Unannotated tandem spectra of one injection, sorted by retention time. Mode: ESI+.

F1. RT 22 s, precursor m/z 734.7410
#m/z	intensidade
734.746	56
726.724	28
719.783	26
718.788	92
718.762	20
703.808	22
672.797	22
608.773	26
606.797	23
605.809	31
604.793	811
591.833	58
590.817	39
588.833	123
588.809	171
579.325	50
573.837	36
508.842	21
483.823	33
478.819	36
476.854	20
475.824	38
474.835	999
460.848	22
459.858	21
458.872	68
458.854	150
448.847	91
430.869	26
400.815	21
358.804	20
344.881	308
344.835	21
328.896	53
216.908	21
214.923	125

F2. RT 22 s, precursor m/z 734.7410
#m/z	intensidade
734.745	163
722.782	17
720.794	17
718.768	118
702.790	16
666.352	19
643.226	22
608.781	15
607.805	17
606.798	15
605.811	70
605.794	61
604.796	999
592.820	15
590.811	41
589.845	22
588.852	72
588.833	83
588.808	67
587.237	15
544.865	34
529.212	18
478.823	24
477.838	15
476.688	21
475.832	69
474.836	967
465.781	20
462.870	25
458.856	250
447.807	16
368.891	38
344.875	279
328.893	28
214.937	17
214.919	90

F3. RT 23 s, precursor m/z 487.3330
#m/z	intensidade
480.785	17
475.843	23
475.821	18
474.854	41
474.836	79
474.819	18
458.854	18
442.869	18
423.826	21
404.839	18
383.862	18
367.902	18
358.830	18
346.889	29
344.882	424
332.893	130
331.901	18
331.889	18
330.918	89
330.892	19
329.898	33
328.907	42
314.929	45
284.864	17
261.939	18
218.914	120
218.898	17
216.906	16
215.924	90
214.919	999
199.939	19
198.939	63
186.921	40
170.927	35
144.919	17
86.967	16

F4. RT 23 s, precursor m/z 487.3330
#m/z	intensidade
480.797	24
478.838	56
474.834	58
458.865	28
429.915	23
406.098	22
399.850	47
390.895	17
384.947	20
366.940	21
348.865	21
345.890	21
345.868	18
344.877	460
332.910	22
332.886	37
331.901	17
330.899	48
328.892	43
316.876	32
316.156	29
302.904	17
270.868	17
262.875	22
222.915	52
218.915	136
216.922	64
216.905	34
214.918	999
211.908	17
201.939	21
200.942	21
174.921	18
170.927	39
144.910	19
141.920	18

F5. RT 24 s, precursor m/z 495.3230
#m/z	intensidade
476.819	14
474.854	14
464.823	14
464.797	45
454.781	19
450.828	15
444.744	18
424.709	18
384.952	14
348.880	36
346.882	24
344.890	77
344.874	249
337.854	18
336.846	18
334.857	74
334.845	79
329.911	21
329.892	13
328.903	52
328.807	19
326.818	67
324.834	67
324.815	152
320.859	17
238.931	14
224.001	21
218.912	104
216.932	14
214.919	999
211.003	18
206.890	20
204.889	96
170.930	22
140.911	14
112.919	15

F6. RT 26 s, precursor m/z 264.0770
#m/z	intensidade
246.104	108
246.092	57
228.086	176
210.082	61
194.046	47
186.089	56
186.073	64
156.065	68
148.039	51
144.066	999
142.048	78
140.086	44
138.059	54
137.070	63
132.066	110
131.055	91
128.078	108
126.056	183
124.061	54
124.037	42
122.062	215
114.063	76
114.056	327
110.060	131
108.046	191
103.037	52
97.034	63
97.028	89
96.047	80
87.033	49
85.036	67
85.027	67
84.047	67
81.032	46
72.047	40
68.049	60

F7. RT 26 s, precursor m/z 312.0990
#m/z	intensidade
294.113	30
277.113	230
276.108	999
259.105	53
258.096	662
240.088	224
228.082	34
222.997	33
210.077	146
203.144	32
192.071	66
187.065	32
186.089	30
186.075	79
178.060	45
174.086	99
174.073	61
174.057	44
173.046	42
156.063	84
150.058	69
145.069	45
144.067	655
138.053	90
132.073	62
132.065	187
126.055	107
122.058	29
110.059	54
101.026	56
97.034	30
97.030	94
96.048	57
96.040	36
81.033	86
69.033	51

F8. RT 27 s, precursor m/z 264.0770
#m/z	intensidade
246.102	232
228.090	351
211.073	100
210.077	170
198.106	87
198.082	90
194.047	146
186.084	160
186.074	126
156.066	182
144.065	999
142.054	239
142.047	290
138.057	70
132.071	87
132.062	217
131.055	420
130.054	265
130.045	104
128.069	127
126.060	84
126.053	129
124.058	117
122.060	135
114.055	300
110.061	239
108.045	207
101.029	70
98.060	83
98.024	75
97.028	245
96.049	108
94.062	69
85.029	152
72.045	84
69.038	77

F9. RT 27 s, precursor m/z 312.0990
#m/z	intensidade
277.118	66
276.110	999
258.110	241
258.097	404
240.094	176
240.082	80
220.999	90
210.081	32
210.073	125
210.062	46
192.064	63
176.079	40
174.093	35
174.080	119
174.070	75
170.083	34
165.110	34
156.066	131
144.066	501
143.059	38
140.072	69
138.053	63
134.059	63
132.072	125
132.065	218
127.041	46
126.060	88
126.054	70
118.062	38
114.057	63
114.051	33
108.048	72
99.052	40
98.063	49
97.030	125
96.043	31

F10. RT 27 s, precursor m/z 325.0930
#m/z	intensidade
193.078	16
176.077	20
175.071	87
170.072	27
158.070	19
158.061	16
157.061	134
150.076	42
141.044	22
139.046	20
138.057	23
133.070	23
133.056	24
133.049	33
132.066	940
127.053	166
127.041	31
116.047	19
115.058	74
115.040	225
114.055	999
97.037	42
97.029	143
96.047	36
96.040	29
87.045	15
86.059	25
85.034	27
85.027	102
84.047	72
73.030	52
72.045	68
69.035	17
61.043	69
61.038	35
60.048	18

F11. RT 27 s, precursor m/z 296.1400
#m/z	intensidade
278.177	28
278.162	170
278.137	21
236.156	103
224.061	25
206.152	23
206.141	33
206.129	20
193.006	20
191.122	23
183.073	33
177.129	21
177.123	23
176.130	999
160.036	28
158.082	25
153.059	23
153.052	60
146.085	29
144.067	33
141.054	52
128.041	25
128.033	20
127.038	65
116.047	107
115.044	29
103.036	27
101.024	22
99.048	29
99.041	36
97.028	34
97.023	23
81.038	58
69.032	21
60.083	28
60.077	20

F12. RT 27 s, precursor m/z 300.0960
#m/z	intensidade
271.079	10
253.062	12
229.069	50
211.064	61
200.081	10
181.046	14
164.125	29
156.066	17
154.050	11
150.073	16
139.036	21
138.056	23
133.055	18
133.049	58
132.066	24
132.057	16
115.044	112
115.037	200
109.033	14
103.045	15
99.046	22
98.031	33
97.029	999
87.044	14
85.030	91
81.032	14
73.029	188
69.032	49
57.035	15

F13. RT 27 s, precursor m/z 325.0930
#m/z	intensidade
241.083	13
223.076	18
193.082	25
176.037	13
175.073	63
158.061	10
157.062	130
150.076	28
133.076	10
133.067	27
133.054	23
133.047	51
132.066	853
127.051	99
127.041	15
115.039	251
114.055	999
103.057	13
97.028	104
96.047	32
96.040	28
86.060	15
85.036	26
85.028	107
84.044	44
73.049	11
73.030	28
72.045	40
61.044	43
61.039	57
60.046	46

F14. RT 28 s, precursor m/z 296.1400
#m/z	intensidade
242.102	184
203.031	147
192.067	96
188.064	117
188.054	109
186.102	142
176.141	402
176.127	999
176.058	105
164.979	92
163.058	100
160.102	100
160.089	96
159.117	117
153.053	159
152.046	297
146.092	163
146.083	331
144.063	201
141.094	100
139.072	176
138.057	100
134.995	126
134.060	113
130.108	96
118.039	113
117.051	163
116.037	96
115.040	100
108.056	235
108.049	100
105.977	117
91.054	113
87.062	88
85.024	92
60.083	100

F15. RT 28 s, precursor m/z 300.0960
#m/z	intensidade
282.053	21
252.141	37
240.133	30
239.102	40
229.073	30
211.073	36
203.094	21
193.049	21
191.109	25
175.067	34
160.091	20
156.097	23
155.078	24
151.068	34
149.054	78
143.037	45
140.072	24
139.096	28
139.042	37
138.055	56
138.035	25
133.055	35
132.069	72
127.086	72
115.044	246
115.037	342
112.090	20
104.108	25
98.039	31
98.029	32
97.029	999
85.034	99
85.031	64
73.031	199
69.035	134
57.034	38

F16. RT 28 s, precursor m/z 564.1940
#m/z	intensidade
414.155	17
396.154	18
343.102	23
306.135	30
283.115	19
266.110	16
266.098	16
265.091	277
247.099	27
247.081	51
230.075	83
229.070	761
212.067	74
211.061	999
205.072	61
199.060	17
193.057	16
193.045	19
187.058	90
182.054	23
181.054	43
163.064	17
157.050	38
150.077	54
133.051	119
132.070	19
132.064	22
127.039	31
116.045	19
115.040	438
109.029	31
98.036	39
98.029	17
97.034	222
97.028	632
85.030	50

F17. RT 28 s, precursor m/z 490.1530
#m/z	intensidade
305.091	31
287.073	66
273.061	67
269.070	78
256.058	76
256.050	57
255.051	999
237.038	48
233.063	96
231.100	25
231.086	49
229.071	86
227.053	42
217.079	25
211.061	64
193.053	26
191.056	75
183.034	67
173.044	123
157.049	43
155.034	33
149.049	29
141.017	111
139.036	26
133.060	33
133.048	33
131.033	57
129.053	25
127.040	53
115.040	312
99.053	24
98.030	27
97.029	842
85.033	25
85.028	116
69.033	27

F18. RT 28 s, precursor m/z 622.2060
#m/z	intensidade
323.096	173
305.087	69
287.078	126
273.067	86
273.056	44
269.066	111
265.093	70
256.056	110
255.050	999
237.044	27
233.066	82
231.087	29
230.080	32
229.078	47
229.069	153
211.071	49
211.060	157
191.056	45
190.070	42
173.042	44
142.032	21
141.019	65
133.055	26
133.047	46
131.037	33
129.059	27
129.054	20
118.093	76
118.086	158
116.107	23
115.045	121
115.037	155
101.060	37
97.028	328
85.031	36
69.034	38

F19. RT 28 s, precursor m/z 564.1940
#m/z	intensidade
528.210	13
414.160	25
396.170	14
331.106	18
282.118	36
265.095	290
247.078	47
230.078	71
229.072	999
217.072	42
212.066	84
211.060	937
205.077	18
205.067	10
187.062	79
181.056	20
181.046	11
163.063	12
157.048	15
150.086	30
150.076	47
145.054	12
139.040	23
138.063	11
133.051	70
132.065	33
117.055	16
116.043	25
115.039	416
111.041	10
109.034	15
98.029	19
97.029	863
73.032	26
69.038	33

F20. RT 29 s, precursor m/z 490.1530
#m/z	intensidade
287.078	64
273.061	62
269.068	65
256.054	59
255.050	999
237.044	19
233.066	101
231.088	108
229.071	66
215.058	30
211.061	80
209.045	23
187.058	35
185.043	41
183.028	22
181.051	19
173.042	52
159.026	25
157.053	66
145.050	19
141.021	80
139.048	39
139.038	46
133.057	43
133.050	22
131.035	70
129.063	21
129.054	56
127.040	67
115.039	249
111.048	20
98.033	24
97.029	610
85.028	100
73.029	23
69.031	32

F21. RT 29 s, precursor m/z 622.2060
#m/z	intensidade
622.203	17
324.101	53
323.099	218
305.094	66
305.079	45
287.078	122
274.066	26
273.062	169
269.066	113
265.093	76
256.055	85
255.051	999
233.069	108
231.092	24
229.089	28
229.073	170
215.056	17
211.061	261
191.066	23
191.052	22
187.064	15
185.046	24
175.058	31
173.053	27
149.041	18
141.020	61
133.052	101
131.037	53
129.057	41
118.086	132
116.045	16
115.039	210
111.045	17
101.062	22
97.029	370
85.031	55

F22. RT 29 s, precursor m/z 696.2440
#m/z	intensidade
696.253	12
546.203	26
414.159	23
398.139	17
397.136	64
396.150	12
361.115	50
361.103	16
325.093	22
313.101	16
282.118	24
271.097	11
266.097	78
265.092	921
247.082	139
230.078	99
229.935	12
229.072	999
217.070	32
212.064	38
211.061	794
199.077	19
150.074	28
137.066	10
133.055	16
133.049	20
132.068	15
127.039	14
116.041	17
115.044	114
115.036	134
106.053	12
98.037	10
97.029	307

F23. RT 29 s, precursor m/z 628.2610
#m/z	intensidade
611.274	262
610.270	999
478.234	16
364.201	12
346.188	28
233.160	11
232.154	93
215.150	29
214.144	362
124.075	18
115.040	15
107.051	52
97.034	11
97.028	12

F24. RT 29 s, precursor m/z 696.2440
#m/z	intensidade
546.195	14
457.163	24
398.141	28
397.143	65
397.127	51
361.114	91
343.105	58
325.093	20
307.084	11
283.114	18
282.117	23
266.106	33
266.093	23
265.092	868
263.104	11
247.082	95
230.081	43
230.069	21
229.071	999
217.074	13
212.066	48
212.058	33
211.060	963
206.064	12
193.046	26
187.061	12
157.053	27
151.089	11
143.042	19
133.049	21
132.066	30
116.046	21
115.066	11
115.041	341
97.030	204
97.023	41

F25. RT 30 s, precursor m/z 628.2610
#m/z	intensidade
611.276	244
610.271	999
478.236	12
364.198	10
346.192	25
232.171	13
232.156	79
215.149	29
214.144	282
115.039	21
107.048	19

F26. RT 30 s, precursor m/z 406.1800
#m/z	intensidade
388.167	15
375.189	17
335.051	26
305.024	18
277.068	21
277.054	18
257.099	19
245.159	145
244.155	999
233.077	22
227.062	16
226.155	29
226.140	19
215.018	15
214.150	56
211.061	30
204.101	37
187.964	18
174.100	16
172.117	26
165.024	49
165.019	24
162.080	26
162.067	48
144.066	67
142.998	18
127.039	77
125.078	18
115.044	23
109.034	15
102.059	23
102.050	51
97.044	17
97.032	28
85.029	18
84.049	18

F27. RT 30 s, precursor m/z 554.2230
#m/z	intensidade
537.263	24
537.233	101
536.236	999
522.469	24
509.105	29
493.117	24
464.228	43
439.224	38
422.049	33
404.203	25
388.128	48
365.206	46
364.189	34
364.171	24
350.166	39
346.186	90
346.176	28
327.056	33
318.044	47
305.084	32
288.090	28
258.193	25
256.106	51
233.163	41
232.164	224
232.154	186
231.026	48
215.148	52
214.146	759
212.925	26
173.039	34
139.051	26
138.092	26
115.043	29
98.097	30
69.034	26

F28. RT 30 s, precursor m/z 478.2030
#m/z	intensidade
471.252	24
443.184	20
419.132	16
376.130	17
374.052	16
363.154	17
352.109	19
346.200	24
346.184	92
330.102	22
330.087	43
330.076	59
304.100	24
300.053	24
296.970	19
273.164	18
258.152	17
244.082	22
217.158	17
215.161	36
215.149	69
214.944	23
214.144	999
198.142	25
193.002	17
184.111	17
157.052	19
155.005	16
152.024	32
139.059	16
137.040	15
133.050	15
132.067	35
126.071	16
115.039	31
97.026	15

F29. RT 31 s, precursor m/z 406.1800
#m/z	intensidade
372.165	19
367.291	26
363.251	52
343.104	19
343.010	28
332.105	19
283.093	19
276.979	19
257.124	35
245.169	21
245.157	122
244.155	999
237.084	20
227.151	18
226.154	28
226.139	61
217.781	27
209.019	26
201.116	21
196.142	31
184.974	21
177.057	38
162.076	45
162.061	28
150.989	23
148.087	19
144.075	28
144.065	98
143.060	21
140.043	33
115.041	30
115.018	33
114.096	27
110.973	19
107.053	73
84.078	28

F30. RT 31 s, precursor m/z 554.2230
#m/z	intensidade
537.234	349
536.234	999
495.200	33
490.774	32
470.195	32
453.107	31
443.860	31
423.008	106
401.022	44
400.976	49
377.117	54
369.929	31
365.112	51
364.199	32
364.185	56
361.127	48
358.867	35
347.179	31
346.207	49
346.181	44
345.031	54
323.028	33
305.084	74
273.103	46
272.981	31
253.086	42
233.163	57
232.156	540
215.146	74
214.147	753
205.074	36
178.123	33
163.066	34
141.070	33
110.072	54
85.028	88

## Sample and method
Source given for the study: cover crops
Preparation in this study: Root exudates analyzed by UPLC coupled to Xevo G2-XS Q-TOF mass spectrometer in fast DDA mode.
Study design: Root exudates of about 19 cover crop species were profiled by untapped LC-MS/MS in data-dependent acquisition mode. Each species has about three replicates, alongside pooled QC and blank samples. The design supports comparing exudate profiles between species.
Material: root exudate
Project: CoverCrop RootExudates LCMS/MS DDA
Tags: cover crops
